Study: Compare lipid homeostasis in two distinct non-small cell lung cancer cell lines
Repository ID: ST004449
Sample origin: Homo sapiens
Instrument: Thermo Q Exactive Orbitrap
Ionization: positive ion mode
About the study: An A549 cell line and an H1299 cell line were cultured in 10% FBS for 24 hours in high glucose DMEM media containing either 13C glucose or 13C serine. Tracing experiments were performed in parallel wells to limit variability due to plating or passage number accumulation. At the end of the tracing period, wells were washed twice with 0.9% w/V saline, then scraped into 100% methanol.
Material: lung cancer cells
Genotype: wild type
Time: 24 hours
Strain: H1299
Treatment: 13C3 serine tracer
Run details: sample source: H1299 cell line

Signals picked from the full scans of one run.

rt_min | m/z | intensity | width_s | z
13.47 | 1482.0900 | 1.4e6 | 4 | 1
13.47 | 762.5431 | 5.6e5 | 6 | -
13.47 | 1558.1178 | 3.9e5 | 4 | -
13.47 | 826.9836 | 3.7e5 | 4 | -
13.47 | 1532.1060 | 3.4e5 | 6 | 1
13.47 | 817.9988 | 2.7e5 | 5 | -
13.47 | 1491.1126 | 2.5e5 | 4 | 1
13.47 | 919.6285 | 2.4e5 | 9 | -
13.47 | 652.5714 | 1.8e5 | 4 | -
13.48 | 661.4390 | 4.6e5 | 4 | -
13.48 | 868.6050 | 3.9e5 | 7 | -
13.48 | 687.5637 | 3.2e5 | 6 | 1
13.48 | 1399.1470 | 2.7e5 | 5 | -
13.48 | 1505.0759 | 2.6e5 | 3 | -
13.48 | 838.5535 | 2.4e5 | 7 | -
13.48 | 1632.9835 | 2.0e5 | 7 | -
13.48 | 828.4873 | 1.8e5 | 5 | -
13.48 | 1516.0643 | 1.8e5 | 3 | -
13.48 | 1480.1283 | 1.6e5 | 5 | -
13.49 | 1500.1386 | 9.4e5 | 4 | 1
13.49 | 658.2380 | 6.5e5 | 5 | -
13.49 | 1178.8336 | 6.1e5 | 8 | -
13.49 | 659.4243 | 2.0e5 | 7 | -
13.49 | 624.2359 | 1.8e5 | 3 | -
13.49 | 614.1784 | 4.5e5 | 4 | -
13.49 | 788.6599 | 3.3e5 | 5 | -
13.49 | 1502.1070 | 2.4e5 | 4 | -
13.49 | 669.6217 | 2.4e5 | 6 | -
13.49 | 947.8796 | 2.3e5 | 11 | -
13.49 | 743.9663 | 2.2e5 | 2 | -
13.50 | 788.5568 | 1.1e6 | 6 | 1
13.50 | 794.6253 | 1.0e6 | 6 | -
13.50 | 1480.0707 | 4.8e5 | 4 | 1
13.50 | 872.6194 | 4.1e5 | 8 | -
13.50 | 764.5557 | 3.3e5 | 4 | -
13.50 | 763.5465 | 3.0e5 | 5 | -
13.50 | 1160.8222 | 2.4e5 | 4 | -
13.51 | 1448.0493 | 1.3e6 | 4 | 1
13.51 | 726.9637 | 7.9e5 | 5 | 2
13.51 | 660.6140 | 5.7e5 | 17 | 1
